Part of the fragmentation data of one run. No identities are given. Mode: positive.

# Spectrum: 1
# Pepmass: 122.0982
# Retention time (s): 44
79.052: I = 4
104.057: I = 5
120.082: I = 5
122.096: I = 100

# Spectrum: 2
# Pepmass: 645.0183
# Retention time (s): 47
249.061: I = 26
340.860: I = 17
477.464: I = 29
489.804: I = 22
505.054: I = 22
507.416: I = 28
510.468: I = 24
518.508: I = 26
520.092: I = 17
540.835: I = 17
558.075: I = 25
602.041: I = 23
622.047: I = 33
645.010: I = 100

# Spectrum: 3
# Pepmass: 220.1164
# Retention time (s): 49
85.066: I = 9
118.060: I = 9
131.083: I = 12
133.928: I = 7
160.097: I = 7
173.132: I = 16
174.134: I = 8
191.026: I = 8
191.061: I = 10
202.044: I = 11
202.084: I = 8
202.102: I = 9
218.105: I = 27
220.118: I = 100

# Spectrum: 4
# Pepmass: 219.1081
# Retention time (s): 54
74.927: I = 6
90.055: I = 11
98.024: I = 8
113.057: I = 7
128.984: I = 7
148.057: I = 10
177.008: I = 16
182.120: I = 7
195.121: I = 10
201.123: I = 7
203.031: I = 7
217.058: I = 6
217.104: I = 100
219.111: I = 58

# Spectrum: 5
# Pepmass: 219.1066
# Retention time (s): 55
90.055: I = 9
95.082: I = 8
104.058: I = 10
112.963: I = 7
114.954: I = 7
116.035: I = 6
132.101: I = 8
148.062: I = 7
167.019: I = 6
178.038: I = 8
178.927: I = 6
184.025: I = 9
193.068: I = 6
217.104: I = 100

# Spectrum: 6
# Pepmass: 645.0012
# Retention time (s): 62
83.018: I = 87
288.923: I = 70
330.411: I = 100
370.855: I = 67
459.110: I = 70
461.006: I = 73
468.016: I = 90
551.934: I = 60
563.974: I = 53
605.909: I = 70
613.098: I = 73
622.025: I = 60

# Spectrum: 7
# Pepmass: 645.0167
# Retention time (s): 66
214.042: I = 72
217.045: I = 67
308.091: I = 100
310.957: I = 61
361.033: I = 74
391.895: I = 56
446.806: I = 46
467.061: I = 46
499.025: I = 69
502.913: I = 56
505.249: I = 61
515.847: I = 61
585.714: I = 67
605.091: I = 46

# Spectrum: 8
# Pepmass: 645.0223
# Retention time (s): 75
293.124: I = 60
365.019: I = 63
383.085: I = 83
431.803: I = 70
436.484: I = 92
436.970: I = 75
451.099: I = 55
478.849: I = 50
484.123: I = 50
490.775: I = 50
545.286: I = 48
566.900: I = 100
622.033: I = 45
624.031: I = 100

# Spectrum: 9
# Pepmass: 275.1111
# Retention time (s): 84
86.095: I = 7
129.101: I = 5
145.039: I = 8
154.935: I = 5
156.083: I = 7
173.081: I = 8
185.085: I = 10
202.955: I = 7
229.019: I = 6
231.079: I = 7
231.916: I = 7
254.054: I = 6
273.027: I = 7
275.110: I = 100

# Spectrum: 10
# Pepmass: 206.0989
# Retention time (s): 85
117.056: I = 5
118.063: I = 21
142.063: I = 13
144.041: I = 5
144.078: I = 8
146.059: I = 42
150.133: I = 3
159.093: I = 9
160.016: I = 4
170.060: I = 5
182.037: I = 5
188.070: I = 100
189.072: I = 15
206.095: I = 8

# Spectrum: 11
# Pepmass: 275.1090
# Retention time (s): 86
84.959: I = 4
139.977: I = 4
157.096: I = 4
161.013: I = 8
182.949: I = 6
208.922: I = 7
218.107: I = 4
231.086: I = 9
232.078: I = 3
251.966: I = 3
275.111: I = 100

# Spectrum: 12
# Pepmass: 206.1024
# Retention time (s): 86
118.063: I = 13
130.064: I = 6
132.077: I = 18
142.067: I = 15
144.077: I = 5
146.059: I = 41
147.064: I = 6
149.129: I = 6
159.091: I = 8
160.047: I = 6
170.066: I = 6
178.993: I = 6
188.069: I = 100
189.070: I = 14

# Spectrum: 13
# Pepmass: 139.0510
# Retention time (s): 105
88.951: I = 4
89.061: I = 5
91.022: I = 6
97.064: I = 3
98.955: I = 3
100.990: I = 4
104.030: I = 4
107.986: I = 5
109.033: I = 5
115.031: I = 4
124.988: I = 4
126.043: I = 18
126.960: I = 4
139.051: I = 100

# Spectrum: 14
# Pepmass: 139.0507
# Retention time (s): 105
94.066: I = 4
113.037: I = 5
117.039: I = 5
126.041: I = 8
126.951: I = 3
135.011: I = 4
135.052: I = 6
139.051: I = 100

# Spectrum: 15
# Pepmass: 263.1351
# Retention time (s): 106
175.095: I = 2
220.891: I = 2
261.129: I = 100
263.134: I = 27

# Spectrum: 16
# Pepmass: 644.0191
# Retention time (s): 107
209.063: I = 9
260.020: I = 10
344.906: I = 7
372.918: I = 8
396.447: I = 8
480.250: I = 9
500.985: I = 7
535.200: I = 7
542.535: I = 7
556.400: I = 7
567.553: I = 8
640.987: I = 9
642.018: I = 11
644.013: I = 100

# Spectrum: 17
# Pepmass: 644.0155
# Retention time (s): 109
259.087: I = 6
337.111: I = 5
407.932: I = 5
412.809: I = 5
452.845: I = 5
494.055: I = 9
573.059: I = 9
580.824: I = 5
585.823: I = 7
596.859: I = 6
602.013: I = 11
640.999: I = 7
641.497: I = 7
644.012: I = 100

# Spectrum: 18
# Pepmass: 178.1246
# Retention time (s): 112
81.060: I = 7
112.995: I = 8
119.046: I = 16
130.987: I = 6
131.002: I = 7
145.051: I = 9
152.933: I = 8
176.029: I = 6
178.121: I = 100

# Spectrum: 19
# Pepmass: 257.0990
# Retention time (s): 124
113.963: I = 5
140.068: I = 6
153.077: I = 5
164.071: I = 5
168.995: I = 4
179.030: I = 4
182.162: I = 4
195.021: I = 4
234.069: I = 4
239.114: I = 6
239.154: I = 6
241.155: I = 5
243.164: I = 4
257.096: I = 100

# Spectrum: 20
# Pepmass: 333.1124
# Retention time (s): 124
118.977: I = 9
157.086: I = 8
196.070: I = 6
199.021: I = 9
217.103: I = 7
255.222: I = 6
275.107: I = 18
289.089: I = 7
304.016: I = 8
306.013: I = 5
315.184: I = 6
316.132: I = 5
317.111: I = 7
333.114: I = 100

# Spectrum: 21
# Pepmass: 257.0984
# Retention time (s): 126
85.083: I = 3
116.060: I = 4
133.085: I = 3
161.065: I = 4
179.936: I = 3
182.025: I = 4
196.096: I = 5
199.003: I = 4
213.044: I = 3
222.072: I = 4
238.112: I = 3
239.144: I = 4
244.088: I = 4
257.098: I = 100

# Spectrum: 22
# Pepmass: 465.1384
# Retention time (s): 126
109.102: I = 8
147.110: I = 10
166.034: I = 9
215.081: I = 10
225.000: I = 10
250.117: I = 13
310.170: I = 8
312.930: I = 11
403.059: I = 15
418.263: I = 13
419.207: I = 8
463.107: I = 11
463.182: I = 11
465.139: I = 100

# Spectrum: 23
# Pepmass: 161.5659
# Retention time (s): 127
91.021: I = 10
98.978: I = 11
100.991: I = 13
113.035: I = 16
117.039: I = 18
126.042: I = 63
135.047: I = 15
139.050: I = 100
143.003: I = 14
145.015: I = 24
145.892: I = 11
146.022: I = 16
148.056: I = 36
152.062: I = 11

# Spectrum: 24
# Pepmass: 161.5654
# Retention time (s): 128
105.054: I = 8
105.072: I = 6
110.920: I = 9
113.032: I = 11
117.037: I = 21
125.038: I = 7
126.043: I = 57
137.009: I = 6
139.051: I = 100
139.162: I = 7
145.014: I = 12
145.127: I = 9
148.059: I = 27
152.064: I = 7

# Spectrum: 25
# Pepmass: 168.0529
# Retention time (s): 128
84.960: I = 9
102.968: I = 2
117.038: I = 3
126.002: I = 5
126.043: I = 12
133.034: I = 4
137.016: I = 3
137.040: I = 3
139.050: I = 19
143.995: I = 6
145.016: I = 4
148.053: I = 3
163.029: I = 2
168.053: I = 100

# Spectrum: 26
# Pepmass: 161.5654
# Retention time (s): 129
91.023: I = 6
100.990: I = 14
113.036: I = 31
117.037: I = 9
119.956: I = 8
126.014: I = 7
126.043: I = 43
134.886: I = 11
139.051: I = 100
145.016: I = 8
147.046: I = 6
148.055: I = 19
149.055: I = 9
160.033: I = 9

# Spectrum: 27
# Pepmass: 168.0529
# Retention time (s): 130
84.958: I = 18
95.025: I = 6
107.041: I = 5
125.984: I = 4
126.044: I = 5
139.052: I = 30
143.969: I = 4
145.019: I = 4
146.043: I = 9
148.055: I = 5
148.995: I = 5
162.007: I = 5
163.948: I = 7
168.053: I = 100

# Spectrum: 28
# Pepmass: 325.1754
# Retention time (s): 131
85.105: I = 11
103.040: I = 9
130.083: I = 10
146.090: I = 9
189.103: I = 22
190.118: I = 8
207.113: I = 16
224.989: I = 8
247.148: I = 8
265.125: I = 13
305.171: I = 8
311.130: I = 10
323.177: I = 9
325.176: I = 100

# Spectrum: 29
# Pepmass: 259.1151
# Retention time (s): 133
131.003: I = 8
145.063: I = 6
160.079: I = 7
171.034: I = 5
189.037: I = 10
191.111: I = 7
199.067: I = 9
205.092: I = 5
211.119: I = 6
223.076: I = 8
235.065: I = 5
236.056: I = 6
252.977: I = 6
259.114: I = 100

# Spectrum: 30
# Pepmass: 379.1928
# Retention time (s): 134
132.084: I = 8
255.093: I = 14
261.102: I = 8
318.851: I = 9
319.126: I = 9
331.137: I = 11
337.033: I = 8
337.202: I = 12
338.957: I = 9
357.069: I = 16
361.158: I = 19
377.139: I = 42
377.189: I = 16
379.191: I = 100

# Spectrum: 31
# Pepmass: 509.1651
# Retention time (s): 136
129.052: I = 6
151.037: I = 6
239.080: I = 8
259.318: I = 6
267.123: I = 6
289.038: I = 6
303.330: I = 8
319.132: I = 6
355.149: I = 8
397.171: I = 7
429.172: I = 11
494.970: I = 6
507.188: I = 8
509.168: I = 100

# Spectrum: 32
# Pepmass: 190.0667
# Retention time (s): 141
126.044: I = 20
129.087: I = 9
132.077: I = 7
133.016: I = 8
135.048: I = 8
139.052: I = 7
144.961: I = 7
145.022: I = 15
146.041: I = 12
149.067: I = 8
155.047: I = 10
161.063: I = 31
166.966: I = 8
190.066: I = 100

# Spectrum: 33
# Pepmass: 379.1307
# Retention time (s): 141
113.061: I = 3
145.015: I = 5
189.048: I = 5
207.052: I = 6
251.075: I = 3
277.087: I = 8
313.205: I = 3
319.133: I = 20
321.125: I = 4
360.167: I = 3
361.151: I = 3
377.095: I = 6
377.139: I = 100
379.130: I = 67

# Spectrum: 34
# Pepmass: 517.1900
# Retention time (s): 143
134.087: I = 12
219.019: I = 12
226.126: I = 9
279.016: I = 14
336.856: I = 10
354.976: I = 11
362.919: I = 12
437.145: I = 10
437.237: I = 100
438.234: I = 42
439.195: I = 10
459.096: I = 11
459.268: I = 13
517.195: I = 10

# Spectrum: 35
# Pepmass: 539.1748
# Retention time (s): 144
124.997: I = 7
145.087: I = 3
163.087: I = 3
201.009: I = 3
299.169: I = 3
322.090: I = 3
419.225: I = 13
420.233: I = 3
435.215: I = 4
437.224: I = 4
439.246: I = 3
453.094: I = 4
537.203: I = 9
539.174: I = 100

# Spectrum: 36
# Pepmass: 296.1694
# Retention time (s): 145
103.040: I = 20
131.068: I = 29
152.057: I = 7
163.014: I = 8
175.110: I = 11
177.109: I = 26
180.101: I = 14
209.141: I = 9
235.116: I = 9
250.937: I = 11
251.148: I = 11
279.147: I = 79
280.152: I = 9
296.171: I = 100

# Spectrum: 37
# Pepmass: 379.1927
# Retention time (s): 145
145.076: I = 11
163.011: I = 8
167.151: I = 9
170.082: I = 8
185.094: I = 10
196.131: I = 9
216.123: I = 8
223.038: I = 8
245.133: I = 12
263.171: I = 8
304.789: I = 8
347.167: I = 16
377.140: I = 34
379.196: I = 100

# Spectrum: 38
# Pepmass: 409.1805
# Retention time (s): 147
319.134: I = 2
363.157: I = 4
407.115: I = 2
407.186: I = 100
409.182: I = 55

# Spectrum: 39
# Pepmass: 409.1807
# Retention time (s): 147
207.050: I = 2
349.189: I = 2
406.969: I = 2
407.187: I = 90
409.184: I = 100

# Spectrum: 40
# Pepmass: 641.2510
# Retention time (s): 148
89.058: I = 16
133.085: I = 28
156.011: I = 12
177.111: I = 10
221.135: I = 2
271.030: I = 11
371.227: I = 100
372.229: I = 22

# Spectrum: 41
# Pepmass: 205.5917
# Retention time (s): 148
82.118: I = 6
117.038: I = 10
124.988: I = 6
126.043: I = 6
139.051: I = 29
145.016: I = 18
148.055: I = 10
161.063: I = 72
163.026: I = 7
183.077: I = 100
184.079: I = 6
187.029: I = 5
189.042: I = 19
189.995: I = 5

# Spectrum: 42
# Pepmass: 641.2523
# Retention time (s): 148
89.059: I = 27
133.084: I = 26
156.013: I = 10
158.007: I = 2
177.112: I = 11
221.137: I = 4
271.030: I = 12
273.025: I = 3
327.202: I = 2
371.226: I = 100
372.228: I = 17
373.233: I = 3

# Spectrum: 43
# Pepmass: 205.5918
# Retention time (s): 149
89.058: I = 5
139.054: I = 27
145.017: I = 23
148.003: I = 5
150.025: I = 6
160.054: I = 5
161.064: I = 66
163.028: I = 12
183.051: I = 5
183.076: I = 100
183.886: I = 7
184.079: I = 6
189.042: I = 24
191.795: I = 6

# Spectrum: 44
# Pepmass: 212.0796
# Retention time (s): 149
112.110: I = 3
116.961: I = 3
122.033: I = 3
139.052: I = 5
148.045: I = 3
161.063: I = 27
178.996: I = 4
183.078: I = 13
189.043: I = 3
189.062: I = 3
190.066: I = 3
193.116: I = 3
194.952: I = 3
212.081: I = 100

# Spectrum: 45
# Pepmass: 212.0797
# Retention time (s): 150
133.018: I = 4
139.049: I = 7
140.981: I = 5
145.012: I = 4
146.040: I = 6
148.053: I = 9
161.064: I = 26
174.074: I = 9
183.076: I = 13
187.966: I = 4
193.006: I = 4
195.127: I = 5
198.003: I = 4
212.080: I = 100

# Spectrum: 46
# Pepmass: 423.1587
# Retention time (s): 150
159.028: I = 6
161.087: I = 4
173.074: I = 5
189.035: I = 7
207.060: I = 4
251.078: I = 5
321.115: I = 7
363.159: I = 16
364.161: I = 4
377.276: I = 4
397.782: I = 4
421.092: I = 7
421.167: I = 100
423.156: I = 64

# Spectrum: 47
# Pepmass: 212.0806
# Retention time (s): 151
84.084: I = 8
89.058: I = 4
153.089: I = 5
155.150: I = 4
160.056: I = 6
161.064: I = 11
177.038: I = 8
194.055: I = 5
199.067: I = 5
207.062: I = 8
212.080: I = 100

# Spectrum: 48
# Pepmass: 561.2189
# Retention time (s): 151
221.191: I = 10
257.109: I = 10
267.102: I = 10
289.934: I = 10
293.010: I = 11
358.082: I = 12
364.095: I = 9
375.118: I = 10
431.691: I = 11
439.851: I = 10
481.064: I = 9
481.262: I = 100
559.179: I = 11
559.261: I = 19

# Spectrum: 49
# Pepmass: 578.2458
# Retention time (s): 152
163.016: I = 8
321.080: I = 6
336.382: I = 9
349.064: I = 5
370.977: I = 7
429.187: I = 7
470.797: I = 7
477.315: I = 6
481.262: I = 100
482.265: I = 11
483.266: I = 15
495.230: I = 7
496.605: I = 6
559.284: I = 6

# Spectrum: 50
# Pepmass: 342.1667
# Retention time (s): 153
116.067: I = 11
133.078: I = 6
177.107: I = 9
210.101: I = 7
237.059: I = 8
237.091: I = 7
254.092: I = 8
265.092: I = 14
278.081: I = 8
282.085: I = 9
297.108: I = 24
327.195: I = 10
328.141: I = 6
342.167: I = 100

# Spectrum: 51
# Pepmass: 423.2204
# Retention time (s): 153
86.094: I = 6
135.115: I = 6
181.028: I = 6
227.179: I = 8
295.204: I = 8
305.165: I = 6
348.880: I = 6
366.846: I = 9
382.859: I = 6
391.187: I = 9
398.098: I = 6
420.926: I = 8
421.171: I = 52
423.226: I = 100

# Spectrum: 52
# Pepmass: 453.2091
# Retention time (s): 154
451.215: I = 100
453.209: I = 79

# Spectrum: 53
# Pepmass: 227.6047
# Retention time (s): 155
89.057: I = 5
124.989: I = 7
126.040: I = 5
139.051: I = 19
145.016: I = 43
161.064: I = 59
163.026: I = 40
174.073: I = 9
183.077: I = 57
189.043: I = 61
190.043: I = 6
205.090: I = 100
207.052: I = 29
208.065: I = 5

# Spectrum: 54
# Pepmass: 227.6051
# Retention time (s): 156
86.873: I = 4
126.041: I = 5
139.053: I = 15
145.017: I = 24
161.062: I = 45
163.028: I = 9
174.070: I = 6
183.075: I = 31
189.043: I = 19
196.084: I = 5
198.049: I = 5
205.038: I = 6
205.090: I = 100
207.054: I = 20

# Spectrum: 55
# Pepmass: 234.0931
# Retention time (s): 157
91.022: I = 4
115.060: I = 6
126.040: I = 4
139.049: I = 6
152.059: I = 4
161.063: I = 16
168.053: I = 4
181.063: I = 4
183.076: I = 15
190.066: I = 8
205.090: I = 21
207.054: I = 5
230.001: I = 5
234.091: I = 100

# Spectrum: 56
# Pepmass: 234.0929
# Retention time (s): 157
117.038: I = 7
126.043: I = 7
139.048: I = 8
145.010: I = 8
147.038: I = 6
152.062: I = 8
161.064: I = 34
174.065: I = 6
183.077: I = 21
190.955: I = 6
196.090: I = 9
203.075: I = 6
205.089: I = 35
234.094: I = 100

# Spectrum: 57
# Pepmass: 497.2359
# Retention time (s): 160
393.206: I = 2
451.214: I = 4
495.240: I = 82
497.235: I = 100

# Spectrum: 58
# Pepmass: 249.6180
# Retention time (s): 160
89.060: I = 10
117.039: I = 6
139.051: I = 14
145.015: I = 14
161.063: I = 36
163.027: I = 21
174.074: I = 10
183.077: I = 21
189.042: I = 35
196.085: I = 12
205.092: I = 35
207.053: I = 63
227.104: I = 100
233.069: I = 53

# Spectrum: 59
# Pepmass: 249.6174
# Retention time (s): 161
126.044: I = 11
139.054: I = 13
145.016: I = 33
161.064: I = 55
163.027: I = 24
174.071: I = 11
181.036: I = 10
183.078: I = 26
189.043: I = 52
196.084: I = 13
205.090: I = 45
207.054: I = 47
227.105: I = 100
233.068: I = 57

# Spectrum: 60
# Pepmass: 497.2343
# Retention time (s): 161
437.229: I = 5
495.240: I = 93
497.237: I = 100

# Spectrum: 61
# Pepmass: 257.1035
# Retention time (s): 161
136.026: I = 9
138.030: I = 25
139.031: I = 9
147.036: I = 42
174.072: I = 19
182.059: I = 24
183.074: I = 17
196.001: I = 13
203.074: I = 16
205.090: I = 19
235.089: I = 29
240.196: I = 18
249.041: I = 28
257.104: I = 100

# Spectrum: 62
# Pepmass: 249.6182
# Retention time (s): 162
139.052: I = 14
145.015: I = 25
152.056: I = 7
161.065: I = 28
163.026: I = 17
174.074: I = 11
183.075: I = 29
189.042: I = 33
196.086: I = 11
205.090: I = 41
207.053: I = 41
227.103: I = 100
228.102: I = 7
233.068: I = 21

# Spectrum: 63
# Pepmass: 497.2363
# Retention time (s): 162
437.236: I = 9
438.241: I = 2
495.241: I = 100
497.237: I = 19

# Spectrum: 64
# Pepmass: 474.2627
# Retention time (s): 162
87.043: I = 2
89.059: I = 31
103.038: I = 3
133.085: I = 36
177.111: I = 18
221.138: I = 5
265.163: I = 3
309.189: I = 2
371.226: I = 3
415.252: I = 3
459.279: I = 100
460.284: I = 14

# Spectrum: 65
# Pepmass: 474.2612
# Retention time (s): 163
87.043: I = 3
89.059: I = 37
103.038: I = 5
131.069: I = 3
133.085: I = 40
134.089: I = 2
177.111: I = 20
221.137: I = 7
265.164: I = 3
309.188: I = 2
371.224: I = 3
415.252: I = 3
459.280: I = 100
460.282: I = 13

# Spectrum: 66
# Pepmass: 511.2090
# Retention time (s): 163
144.991: I = 7
189.040: I = 7
207.048: I = 8
273.056: I = 7
306.976: I = 6
332.938: I = 6
376.164: I = 7
393.207: I = 7
409.040: I = 7
451.212: I = 7
471.224: I = 6
500.534: I = 6
509.222: I = 100
511.212: I = 88

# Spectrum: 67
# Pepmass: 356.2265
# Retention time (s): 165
96.052: I = 10
126.094: I = 10
147.108: I = 12
165.104: I = 9
191.036: I = 9
273.069: I = 10
279.186: I = 10
293.062: I = 15
303.107: I = 9
311.208: I = 9
314.140: I = 10
318.173: I = 10
319.661: I = 9
356.226: I = 100

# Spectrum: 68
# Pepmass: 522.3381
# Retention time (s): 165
87.043: I = 3
89.059: I = 42
131.070: I = 2
133.085: I = 46
177.111: I = 22
221.137: I = 8
265.163: I = 4
309.190: I = 4
459.281: I = 4
503.306: I = 100
504.310: I = 22
505.311: I = 5
520.333: I = 92
522.337: I = 5

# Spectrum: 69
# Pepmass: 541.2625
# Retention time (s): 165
404.721: I = 1
437.235: I = 1
497.215: I = 1
538.802: I = 1
539.268: I = 47
541.262: I = 100

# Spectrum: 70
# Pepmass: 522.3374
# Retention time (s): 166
87.043: I = 3
89.059: I = 44
133.085: I = 46
134.088: I = 3
177.111: I = 21
221.137: I = 7
265.163: I = 4
271.129: I = 3
309.188: I = 3
503.305: I = 100
504.309: I = 21
505.310: I = 4
520.332: I = 91
522.337: I = 5

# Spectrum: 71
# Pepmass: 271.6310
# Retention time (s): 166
139.052: I = 9
145.017: I = 21
161.064: I = 20
163.026: I = 14
174.072: I = 12
183.077: I = 24
189.043: I = 27
207.053: I = 31
218.098: I = 9
227.104: I = 31
233.069: I = 35
249.117: I = 100
251.079: I = 32
259.082: I = 10

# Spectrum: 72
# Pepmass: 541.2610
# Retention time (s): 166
539.266: I = 94
541.262: I = 100

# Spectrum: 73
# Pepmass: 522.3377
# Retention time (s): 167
87.043: I = 4
89.059: I = 47
133.085: I = 46
134.088: I = 3
177.111: I = 21
221.137: I = 7
265.164: I = 5
309.189: I = 3
459.280: I = 3
503.306: I = 100
504.309: I = 21
505.311: I = 5
520.332: I = 92
522.338: I = 5

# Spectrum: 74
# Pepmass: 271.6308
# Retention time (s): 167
145.016: I = 37
161.064: I = 26
163.027: I = 10
174.071: I = 22
183.078: I = 17
189.040: I = 43
196.081: I = 13
205.090: I = 27
207.052: I = 25
227.102: I = 25
233.070: I = 17
249.116: I = 100
250.120: I = 11
251.077: I = 24

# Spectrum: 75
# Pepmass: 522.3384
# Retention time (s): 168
87.043: I = 2
89.059: I = 37
133.085: I = 42
134.088: I = 2
177.111: I = 20
221.136: I = 7
265.162: I = 4
309.189: I = 3
459.279: I = 3
503.306: I = 100
504.310: I = 22
505.311: I = 4
520.332: I = 92
522.338: I = 5

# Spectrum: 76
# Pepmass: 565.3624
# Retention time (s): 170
87.043: I = 3
89.059: I = 38
131.069: I = 3
133.085: I = 44
134.088: I = 2
177.111: I = 20
221.137: I = 8
265.164: I = 4
309.190: I = 3
353.216: I = 3
547.332: I = 100
548.335: I = 28
549.338: I = 6
565.362: I = 41

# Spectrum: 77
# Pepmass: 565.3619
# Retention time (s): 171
87.043: I = 3
89.059: I = 35
133.085: I = 41
134.088: I = 3
175.096: I = 2
177.111: I = 19
221.137: I = 8
265.163: I = 5
309.190: I = 4
353.215: I = 2
547.333: I = 100
548.335: I = 25
549.339: I = 6
565.362: I = 41

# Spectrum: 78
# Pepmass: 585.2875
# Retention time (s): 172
525.293: I = 4
526.288: I = 2
583.294: I = 100
585.290: I = 65

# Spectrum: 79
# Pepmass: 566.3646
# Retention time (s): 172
89.059: I = 23
133.085: I = 25
177.111: I = 12
221.138: I = 5
265.163: I = 3
309.189: I = 2
547.332: I = 63
548.335: I = 17
549.338: I = 4
564.359: I = 100
566.363: I = 5

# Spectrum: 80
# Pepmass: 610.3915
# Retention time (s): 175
89.059: I = 18
133.085: I = 20
177.111: I = 10
221.137: I = 3
265.164: I = 3
591.359: I = 43
592.362: I = 12
593.366: I = 2
608.385: I = 100
610.391: I = 7

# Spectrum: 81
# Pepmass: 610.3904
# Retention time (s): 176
87.044: I = 3
89.059: I = 26
133.085: I = 26
177.111: I = 11
221.137: I = 4
591.359: I = 46
592.362: I = 12
593.363: I = 2
608.385: I = 100
610.392: I = 6

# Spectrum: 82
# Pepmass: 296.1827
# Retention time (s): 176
80.054: I = 11
87.042: I = 8
89.058: I = 100
102.067: I = 35
111.073: I = 5
124.079: I = 17
133.085: I = 91
146.091: I = 16
155.098: I = 31
168.105: I = 9
175.093: I = 5
177.111: I = 31
199.122: I = 7
221.138: I = 7

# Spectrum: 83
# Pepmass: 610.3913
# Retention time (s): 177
87.043: I = 3
89.059: I = 28
133.085: I = 29
134.088: I = 2
177.111: I = 13
221.138: I = 3
591.358: I = 44
592.362: I = 12
593.365: I = 3
608.385: I = 100
610.389: I = 6

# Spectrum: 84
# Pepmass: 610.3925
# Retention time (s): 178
87.043: I = 4
89.059: I = 30
133.085: I = 35
134.089: I = 3
177.110: I = 14
221.138: I = 4
309.190: I = 3
591.359: I = 47
592.361: I = 12
593.362: I = 4
608.385: I = 100
610.390: I = 7

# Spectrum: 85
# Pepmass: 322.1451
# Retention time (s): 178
83.050: I = 14
136.073: I = 30
147.036: I = 25
164.071: I = 17
168.053: I = 56
174.070: I = 21
177.057: I = 22
182.056: I = 23
189.040: I = 18
203.075: I = 13
227.109: I = 20
233.067: I = 16
240.114: I = 18
322.145: I = 100

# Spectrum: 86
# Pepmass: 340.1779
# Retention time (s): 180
89.061: I = 3
120.044: I = 1
133.088: I = 1
134.089: I = 1
144.986: I = 1
166.090: I = 2
178.111: I = 1
198.106: I = 1
207.053: I = 1
262.137: I = 1
277.851: I = 1
337.666: I = 1
338.171: I = 7
340.178: I = 100

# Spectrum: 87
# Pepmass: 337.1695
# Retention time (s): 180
89.059: I = 15
133.085: I = 8
144.077: I = 7
163.029: I = 3
166.089: I = 9
177.109: I = 5
188.103: I = 5
189.042: I = 4
210.116: I = 5
233.068: I = 7
277.096: I = 3
315.156: I = 8
329.187: I = 4
337.169: I = 100

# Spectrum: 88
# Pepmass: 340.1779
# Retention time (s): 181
89.059: I = 5
133.086: I = 2
134.090: I = 1
144.078: I = 1
166.090: I = 3
177.111: I = 1
178.116: I = 1
193.067: I = 1
233.073: I = 1
316.155: I = 1
337.669: I = 1
338.170: I = 4
338.673: I = 1
340.178: I = 100

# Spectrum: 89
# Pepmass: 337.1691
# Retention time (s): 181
89.058: I = 16
133.084: I = 12
144.077: I = 6
166.089: I = 10
177.111: I = 5
188.101: I = 5
189.041: I = 4
210.114: I = 3
233.071: I = 5
251.081: I = 4
277.093: I = 4
315.157: I = 8
329.187: I = 4
337.170: I = 100

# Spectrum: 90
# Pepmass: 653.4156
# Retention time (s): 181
87.043: I = 4
89.059: I = 45
131.069: I = 4
133.085: I = 51
134.088: I = 4
177.111: I = 21
221.138: I = 6
265.163: I = 4
309.190: I = 4
353.214: I = 3
635.385: I = 93
636.389: I = 30
637.392: I = 6
653.414: I = 100

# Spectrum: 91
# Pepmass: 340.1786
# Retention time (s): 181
89.061: I = 3
90.060: I = 1
114.064: I = 1
134.085: I = 1
144.081: I = 2
159.034: I = 1
188.106: I = 1
197.079: I = 1
218.100: I = 2
305.056: I = 1
316.153: I = 3
338.174: I = 14
338.675: I = 2
340.178: I = 100

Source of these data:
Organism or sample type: Homo sapiens
Mass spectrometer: maXis
Study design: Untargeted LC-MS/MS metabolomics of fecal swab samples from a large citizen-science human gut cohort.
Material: feces
Extract: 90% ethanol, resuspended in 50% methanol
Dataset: AmericanGut3K dataset
Accession: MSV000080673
